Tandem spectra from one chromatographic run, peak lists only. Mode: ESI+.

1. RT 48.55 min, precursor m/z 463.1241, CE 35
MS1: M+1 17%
# Major (over 30%)
449.226,373.178,301.270,195.805
# Moderate (10 to 30%)
178.183

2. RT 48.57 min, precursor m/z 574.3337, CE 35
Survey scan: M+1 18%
# Major (over 30%)
501.921,487.990,486.240,362.136,278.099,192.127,191.080
# Moderate (10 to 30%)
557.229,383.078,279.720,233.252

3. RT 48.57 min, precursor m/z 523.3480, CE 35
# Major (over 30%)
505.312,437.204,435.219,275.238,274.154,273.218,272.047,271.052,207.051
# Moderate (10 to 30%)
478.063,449.240,436.135,432.763
# Minor (up to 10%)
506.138

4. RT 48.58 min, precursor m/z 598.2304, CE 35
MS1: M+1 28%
# Major (over 30%)
580.632,490.299,445.427,257.255

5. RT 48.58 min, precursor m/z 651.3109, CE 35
# Major (over 30%)
519.086,271.063
# Minor (up to 10%)
565.127,475.130,433.100

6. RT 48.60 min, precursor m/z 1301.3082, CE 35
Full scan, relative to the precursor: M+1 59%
# Major (over 30%)
1300.763

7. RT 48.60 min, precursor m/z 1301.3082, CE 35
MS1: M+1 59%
# Major (over 30%)
650.958,519.016

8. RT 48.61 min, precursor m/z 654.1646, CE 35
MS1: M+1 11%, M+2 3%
# Major (over 30%)
522.144,521.345,520.270,274.100,273.094,272.020,271.066
# Moderate (10 to 30%)
568.180
# Minor (up to 10%)
636.116,567.175,519.151,478.232,477.178,476.078,436.050,435.070,434.015

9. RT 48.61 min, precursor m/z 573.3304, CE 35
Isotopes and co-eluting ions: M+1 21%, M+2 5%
# Major (over 30%)
565.496,532.137,530.465,501.975,451.342,295.109,278.836,278.004,234.990,226.199,164.873
# Moderate (10 to 30%)
192.060

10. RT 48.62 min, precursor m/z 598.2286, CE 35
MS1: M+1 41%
# Major (over 30%)
452.328,434.280,416.381
# Moderate (10 to 30%)
554.104,351.156,270.178,252.266
# Minor (up to 10%)
455.311,436.194,415.728,411.163,281.167,246.127

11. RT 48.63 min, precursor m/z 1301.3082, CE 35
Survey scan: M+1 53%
# Major (over 30%)
1035.939

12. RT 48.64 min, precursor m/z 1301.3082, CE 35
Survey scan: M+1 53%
# Major (over 30%)
1286.118,651.103

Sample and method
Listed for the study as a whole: Petroselinum crispum, blank sample
MS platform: LTQ-FT (Thermo Fisher Scientific)
This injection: organism: Petroselinum crispum; cultivar: Paramount; tissue: shoot; treatment: greenhouse grown, 34S labeled
Project: LC-MS analysis of parsley
